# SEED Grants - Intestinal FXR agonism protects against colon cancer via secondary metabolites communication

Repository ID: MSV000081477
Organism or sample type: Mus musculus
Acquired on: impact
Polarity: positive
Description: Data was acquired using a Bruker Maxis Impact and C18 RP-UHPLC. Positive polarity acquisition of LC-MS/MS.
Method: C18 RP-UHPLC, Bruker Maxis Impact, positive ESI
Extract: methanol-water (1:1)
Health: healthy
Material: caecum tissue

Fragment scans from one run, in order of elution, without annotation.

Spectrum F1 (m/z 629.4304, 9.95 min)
peak_mz & I \\
299.065 & 10 \\
331.212 & 18 \\
351.228 & 12 \\
389.252 & 19 \\
438.788 & 10 \\
447.293 & 22 \\
449.299 & 10 \\
505.330 & 26 \\
545.360 & 13 \\
561.362 & 12 \\
563.376 & 21 \\
621.415 & 25 \\
622.421 & 14 \\
629.430 & 100 \\

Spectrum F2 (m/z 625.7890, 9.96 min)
peak_mz & I \\
389.245 & 7 \\
429.276 & 5 \\
447.296 & 13 \\
478.995 & 6 \\
505.338 & 10 \\
506.330 & 5 \\
540.002 & 7 \\
541.008 & 9 \\
558.011 & 6 \\
563.383 & 10 \\
621.426 & 9 \\
622.027 & 39 \\
623.032 & 100 \\
624.034 & 13 \\

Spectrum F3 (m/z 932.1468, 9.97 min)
peak_mz & I \\
97.065 & 6 \\
186.126 & 8 \\
291.215 & 7 \\
447.294 & 13 \\
505.340 & 6 \\
506.343 & 6 \\
563.376 & 14 \\
621.411 & 8 \\
679.452 & 19 \\
680.464 & 7 \\
737.512 & 12 \\
796.548 & 8 \\
854.600 & 8 \\
932.146 & 100 \\

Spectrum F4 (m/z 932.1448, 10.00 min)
peak_mz & I \\
117.090 & 8 \\
175.134 & 29 \\
389.254 & 10 \\
447.295 & 8 \\
506.345 & 11 \\
563.383 & 9 \\
679.463 & 12 \\
680.463 & 8 \\
737.503 & 22 \\
795.548 & 8 \\
853.585 & 9 \\
894.860 & 7 \\
912.647 & 7 \\
932.146 & 100 \\

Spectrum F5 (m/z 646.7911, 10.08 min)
peak_mz & I \\
233.174 & 46 \\
313.192 & 39 \\
371.244 & 46 \\
389.249 & 40 \\
409.766 & 28 \\
438.794 & 32 \\
447.299 & 100 \\
448.302 & 33 \\
505.328 & 57 \\
554.380 & 28 \\
563.372 & 82 \\
578.505 & 39 \\
621.418 & 43 \\
622.437 & 32 \\

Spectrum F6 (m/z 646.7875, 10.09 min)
peak_mz & I \\
117.093 & 36 \\
313.197 & 27 \\
331.208 & 37 \\
371.245 & 24 \\
389.249 & 74 \\
409.267 & 47 \\
447.302 & 92 \\
448.298 & 24 \\
467.309 & 46 \\
505.332 & 42 \\
554.879 & 26 \\
563.375 & 100 \\
564.380 & 25 \\
621.422 & 49 \\

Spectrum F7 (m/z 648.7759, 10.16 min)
peak_mz & I \\
313.202 & 13 \\
389.251 & 26 \\
438.292 & 16 \\
438.791 & 15 \\
447.295 & 26 \\
448.296 & 18 \\
467.309 & 19 \\
487.317 & 11 \\
496.337 & 11 \\
505.334 & 32 \\
506.333 & 12 \\
563.380 & 34 \\
621.418 & 22 \\
648.777 & 100 \\

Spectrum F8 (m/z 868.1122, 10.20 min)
peak_mz & I \\
117.092 & 76 \\
175.133 & 100 \\
233.176 & 79 \\
438.287 & 51 \\
447.292 & 61 \\
493.327 & 49 \\
563.378 & 48 \\
583.392 & 47 \\
621.416 & 50 \\
641.434 & 57 \\
737.508 & 52 \\
786.543 & 55 \\
795.546 & 77 \\
853.591 & 75 \\

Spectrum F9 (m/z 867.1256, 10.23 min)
peak_mz & I \\
117.093 & 45 \\
157.123 & 47 \\
175.134 & 75 \\
186.122 & 81 \\
233.175 & 100 \\
291.217 & 60 \\
409.266 & 49 \\
467.312 & 73 \\
505.334 & 47 \\
554.873 & 45 \\
621.419 & 56 \\
670.461 & 47 \\
679.459 & 63 \\
853.595 & 49 \\

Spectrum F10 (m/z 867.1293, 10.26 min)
peak_mz & I \\
115.077 & 43 \\
117.091 & 65 \\
175.133 & 100 \\
233.173 & 66 \\
291.220 & 62 \\
447.294 & 45 \\
505.334 & 43 \\
525.854 & 48 \\
563.373 & 54 \\
583.395 & 48 \\
612.422 & 44 \\
621.420 & 49 \\
728.996 & 41 \\
737.503 & 53 \\

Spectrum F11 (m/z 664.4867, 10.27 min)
peak_mz & I \\
136.061 & 44 \\
175.134 & 31 \\
233.177 & 20 \\
313.196 & 20 \\
389.249 & 81 \\
409.269 & 31 \\
438.789 & 23 \\
447.292 & 100 \\
448.297 & 23 \\
467.307 & 53 \\
505.336 & 69 \\
563.376 & 46 \\
621.421 & 62 \\
622.422 & 23 \\

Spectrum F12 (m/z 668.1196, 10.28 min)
peak_mz & I \\
284.811 & 9 \\
331.206 & 10 \\
380.245 & 11 \\
380.740 & 8 \\
389.250 & 33 \\
409.265 & 9 \\
438.285 & 8 \\
447.296 & 21 \\
505.338 & 15 \\
525.349 & 15 \\
563.372 & 18 \\
564.386 & 9 \\
621.417 & 21 \\
668.116 & 100 \\

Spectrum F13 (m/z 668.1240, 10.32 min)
peak_mz & I \\
175.145 & 9 \\
331.212 & 12 \\
351.221 & 9 \\
380.246 & 17 \\
380.748 & 13 \\
389.256 & 16 \\
438.291 & 22 \\
447.291 & 23 \\
467.801 & 9 \\
496.839 & 9 \\
505.337 & 15 \\
563.377 & 21 \\
621.424 & 19 \\
668.120 & 100 \\

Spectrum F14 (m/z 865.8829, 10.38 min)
peak_mz & I \\
117.090 & 87 \\
157.124 & 52 \\
175.132 & 100 \\
233.174 & 91 \\
505.338 & 53 \\
513.011 & 46 \\
563.378 & 62 \\
583.394 & 46 \\
612.411 & 46 \\
670.455 & 54 \\
679.461 & 75 \\
699.480 & 58 \\
737.501 & 47 \\
853.586 & 78 \\

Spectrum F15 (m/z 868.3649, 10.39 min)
peak_mz & I \\
117.090 & 62 \\
175.134 & 100 \\
233.175 & 65 \\
380.248 & 62 \\
389.253 & 64 \\
447.298 & 58 \\
496.331 & 65 \\
505.332 & 65 \\
525.351 & 65 \\
554.376 & 59 \\
621.423 & 54 \\
641.439 & 59 \\
679.457 & 56 \\
853.592 & 60 \\

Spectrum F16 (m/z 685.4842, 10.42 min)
peak_mz & I \\
117.092 & 29 \\
175.132 & 41 \\
389.251 & 44 \\
409.268 & 28 \\
438.285 & 33 \\
447.294 & 100 \\
467.307 & 24 \\
496.334 & 26 \\
505.320 & 27 \\
563.380 & 61 \\
564.376 & 28 \\
621.419 & 69 \\
622.417 & 33 \\
679.459 & 51 \\

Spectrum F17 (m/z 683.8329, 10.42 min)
peak_mz & I \\
157.122 & 31 \\
175.131 & 36 \\
233.174 & 49 \\
331.206 & 29 \\
380.245 & 28 \\
389.249 & 71 \\
409.265 & 30 \\
438.290 & 48 \\
447.294 & 100 \\
505.334 & 78 \\
525.359 & 29 \\
563.375 & 39 \\
621.418 & 69 \\
679.463 & 56 \\

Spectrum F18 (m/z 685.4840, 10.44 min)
peak_mz & I \\
157.121 & 30 \\
233.173 & 35 \\
380.243 & 40 \\
389.252 & 91 \\
438.286 & 46 \\
447.293 & 87 \\
467.309 & 40 \\
467.814 & 35 \\
496.331 & 41 \\
505.336 & 61 \\
554.374 & 29 \\
563.376 & 68 \\
621.414 & 90 \\
679.469 & 100 \\

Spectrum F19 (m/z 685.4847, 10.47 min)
peak_mz & I \\
117.091 & 57 \\
175.133 & 28 \\
313.201 & 31 \\
380.247 & 30 \\
389.249 & 54 \\
409.276 & 28 \\
438.291 & 43 \\
447.295 & 100 \\
496.331 & 32 \\
505.335 & 48 \\
563.383 & 72 \\
621.419 & 93 \\
679.458 & 64 \\
680.465 & 29 \\

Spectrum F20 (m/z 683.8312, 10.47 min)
peak_mz & I \\
175.131 & 40 \\
371.238 & 59 \\
389.251 & 88 \\
409.268 & 50 \\
438.289 & 48 \\
447.293 & 100 \\
467.306 & 91 \\
496.330 & 56 \\
505.340 & 82 \\
506.343 & 48 \\
563.379 & 92 \\
621.419 & 87 \\
622.425 & 46 \\
679.470 & 86 \\

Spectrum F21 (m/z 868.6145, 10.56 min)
peak_mz & I \\
175.133 & 100 \\
186.124 & 62 \\
233.175 & 99 \\
447.290 & 64 \\
467.308 & 51 \\
496.324 & 82 \\
505.332 & 73 \\
563.375 & 52 \\
612.409 & 51 \\
641.430 & 74 \\
641.937 & 55 \\
679.458 & 73 \\
737.502 & 67 \\
757.523 & 52 \\

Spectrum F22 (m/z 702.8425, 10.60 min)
peak_mz & I \\
117.090 & 37 \\
389.252 & 85 \\
409.267 & 63 \\
438.291 & 43 \\
447.290 & 83 \\
487.324 & 40 \\
505.335 & 100 \\
563.370 & 50 \\
583.382 & 44 \\
621.423 & 55 \\
622.423 & 45 \\
679.458 & 93 \\
680.468 & 46 \\
700.274 & 49 \\

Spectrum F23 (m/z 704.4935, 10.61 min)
peak_mz & I \\
117.091 & 44 \\
175.132 & 38 \\
380.247 & 40 \\
389.251 & 78 \\
409.268 & 77 \\
409.770 & 45 \\
438.284 & 47 \\
447.292 & 60 \\
496.331 & 43 \\
496.829 & 53 \\
505.337 & 56 \\
563.385 & 52 \\
621.419 & 100 \\
679.465 & 65 \\

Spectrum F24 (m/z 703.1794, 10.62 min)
peak_mz & I \\
215.140 & 32 \\
389.249 & 45 \\
438.293 & 24 \\
447.295 & 75 \\
467.312 & 37 \\
505.336 & 100 \\
525.344 & 29 \\
554.878 & 25 \\
563.372 & 69 \\
621.420 & 49 \\
622.426 & 23 \\
679.456 & 41 \\
680.468 & 28 \\
700.287 & 22 \\

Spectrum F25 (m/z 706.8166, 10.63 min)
peak_mz & I \\
117.092 & 10 \\
175.135 & 10 \\
380.245 & 10 \\
389.252 & 33 \\
409.271 & 11 \\
438.296 & 11 \\
447.296 & 23 \\
496.328 & 15 \\
505.329 & 26 \\
554.369 & 15 \\
563.376 & 12 \\
621.415 & 13 \\
679.462 & 27 \\
706.817 & 100 \\

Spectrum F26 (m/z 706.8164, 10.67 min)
peak_mz & I \\
117.092 & 11 \\
233.175 & 16 \\
313.195 & 11 \\
389.247 & 17 \\
409.266 & 11 \\
438.290 & 17 \\
447.297 & 20 \\
467.313 & 20 \\
505.336 & 16 \\
525.348 & 11 \\
554.367 & 11 \\
564.380 & 13 \\
607.387 & 12 \\
706.816 & 100 \\

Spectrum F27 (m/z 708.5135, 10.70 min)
peak_mz & I \\
439.203 & 11 \\
495.266 & 91 \\
496.272 & 18 \\
551.329 & 93 \\
552.330 & 29 \\
607.392 & 99 \\
608.395 & 39 \\
609.416 & 11 \\
663.456 & 71 \\
664.457 & 40 \\
665.461 & 12 \\
706.158 & 39 \\
706.483 & 100 \\
706.821 & 66 \\

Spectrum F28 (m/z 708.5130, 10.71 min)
peak_mz & I \\
439.204 & 15 \\
495.266 & 100 \\
496.270 & 27 \\
496.321 & 8 \\
497.276 & 9 \\
551.329 & 93 \\
552.331 & 34 \\
607.392 & 82 \\
608.397 & 31 \\
663.456 & 55 \\
664.461 & 26 \\
706.142 & 26 \\
706.482 & 31 \\
706.816 & 30 \\

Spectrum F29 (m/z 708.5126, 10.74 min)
peak_mz & I \\
175.034 & 8 \\
233.175 & 8 \\
439.207 & 23 \\
495.269 & 80 \\
496.267 & 26 \\
551.331 & 100 \\
552.329 & 56 \\
607.389 & 90 \\
608.396 & 54 \\
663.453 & 58 \\
664.452 & 25 \\
706.154 & 30 \\
706.481 & 75 \\
706.820 & 67 \\

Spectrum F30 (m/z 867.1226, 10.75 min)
peak_mz & I \\
175.132 & 100 \\
233.176 & 70 \\
389.254 & 54 \\
438.289 & 49 \\
467.310 & 38 \\
496.329 & 63 \\
505.335 & 40 \\
554.369 & 38 \\
563.376 & 62 \\
621.417 & 61 \\
670.457 & 43 \\
679.463 & 52 \\
795.542 & 40 \\
853.584 & 40 \\

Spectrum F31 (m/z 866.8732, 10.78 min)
peak_mz & I \\
117.091 & 58 \\
175.132 & 100 \\
233.176 & 88 \\
447.295 & 51 \\
493.670 & 40 \\
505.336 & 39 \\
563.374 & 44 \\
583.394 & 45 \\
621.416 & 54 \\
641.434 & 72 \\
670.955 & 39 \\
679.456 & 67 \\
737.508 & 42 \\
795.547 & 59 \\

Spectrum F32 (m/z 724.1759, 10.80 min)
peak_mz & I \\
117.097 & 43 \\
175.130 & 55 \\
233.173 & 38 \\
389.250 & 57 \\
438.285 & 42 \\
447.295 & 43 \\
466.302 & 35 \\
468.317 & 32 \\
496.830 & 51 \\
505.338 & 48 \\
563.377 & 46 \\
612.406 & 39 \\
621.418 & 100 \\
679.462 & 44 \\

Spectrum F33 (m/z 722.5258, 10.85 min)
peak_mz & I \\
117.092 & 84 \\
233.172 & 53 \\
389.253 & 63 \\
409.773 & 68 \\
438.289 & 75 \\
447.301 & 75 \\
467.308 & 62 \\
496.326 & 69 \\
505.334 & 98 \\
554.365 & 57 \\
563.381 & 72 \\
583.407 & 53 \\
621.422 & 89 \\
679.465 & 100 \\

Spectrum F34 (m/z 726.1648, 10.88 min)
peak_mz & I \\
371.240 & 14 \\
380.245 & 11 \\
380.747 & 13 \\
389.255 & 18 \\
438.296 & 17 \\
447.288 & 25 \\
448.293 & 11 \\
505.335 & 16 \\
506.345 & 13 \\
525.854 & 11 \\
563.393 & 12 \\
621.412 & 17 \\
679.465 & 11 \\
726.168 & 100 \\

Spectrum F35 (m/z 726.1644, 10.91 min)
peak_mz & I \\
117.091 & 29 \\
233.178 & 24 \\
313.195 & 32 \\
380.243 & 25 \\
409.769 & 28 \\
438.287 & 26 \\
447.306 & 27 \\
545.360 & 24 \\
554.370 & 23 \\
621.419 & 27 \\
661.450 & 24 \\
679.457 & 23 \\
680.474 & 23 \\
726.159 & 100 \\

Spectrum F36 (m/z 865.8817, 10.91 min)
peak_mz & I \\
117.092 & 58 \\
175.134 & 47 \\
233.174 & 100 \\
291.215 & 42 \\
447.294 & 43 \\
505.333 & 47 \\
554.361 & 49 \\
563.378 & 48 \\
583.388 & 48 \\
621.425 & 50 \\
641.433 & 49 \\
679.464 & 49 \\
737.507 & 60 \\
853.584 & 45 \\

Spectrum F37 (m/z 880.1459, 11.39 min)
peak_mz & I \\
115.075 & 32 \\
117.091 & 74 \\
175.135 & 100 \\
233.174 & 69 \\
291.220 & 52 \\
447.297 & 39 \\
505.343 & 26 \\
525.857 & 26 \\
554.371 & 32 \\
621.415 & 36 \\
641.926 & 37 \\
679.459 & 41 \\
737.504 & 53 \\
796.537 & 27 \\

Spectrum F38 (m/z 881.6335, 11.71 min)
peak_mz & I \\
117.091 & 81 \\
157.123 & 36 \\
175.133 & 81 \\
186.123 & 36 \\
215.147 & 64 \\
233.174 & 100 \\
438.288 & 39 \\
447.300 & 41 \\
505.335 & 56 \\
525.353 & 52 \\
621.416 & 40 \\
641.436 & 38 \\
641.936 & 37 \\
795.540 & 44 \\

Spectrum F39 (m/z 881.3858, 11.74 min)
peak_mz & I \\
117.092 & 90 \\
175.133 & 95 \\
233.175 & 100 \\
291.218 & 36 \\
429.277 & 35 \\
447.294 & 43 \\
505.333 & 39 \\
563.377 & 51 \\
621.422 & 34 \\
737.503 & 40 \\
757.514 & 36 \\
786.538 & 34 \\
795.542 & 45 \\
853.587 & 56 \\

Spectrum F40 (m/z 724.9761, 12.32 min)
peak_mz & I \\
582.023 & 9 \\
602.019 & 10 \\
681.952 & 8 \\
683.953 & 22 \\
684.959 & 5 \\
685.948 & 6 \\
701.962 & 100 \\
702.966 & 19 \\
703.958 & 49 \\
704.964 & 6 \\
711.957 & 11 \\
713.956 & 5 \\

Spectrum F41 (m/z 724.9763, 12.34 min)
peak_mz & I \\
582.017 & 11 \\
602.027 & 12 \\
637.945 & 4 \\
663.946 & 5 \\
681.957 & 12 \\
683.951 & 23 \\
685.948 & 8 \\
701.961 & 100 \\
702.963 & 16 \\
703.960 & 42 \\
704.963 & 7 \\
711.953 & 13 \\
724.971 & 4 \\

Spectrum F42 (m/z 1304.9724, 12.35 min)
peak_mz & I \\
683.948 & 18 \\
685.949 & 5 \\
701.959 & 100 \\
702.964 & 14 \\
703.961 & 40 \\
704.965 & 6 \\
711.961 & 12 \\
1304.972 & 23 \\

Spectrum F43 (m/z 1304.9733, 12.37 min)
peak_mz & I \\
683.953 & 16 \\
685.948 & 5 \\
701.959 & 100 \\
702.966 & 15 \\
703.961 & 38 \\
711.956 & 8 \\
713.957 & 4 \\
1304.969 & 17 \\
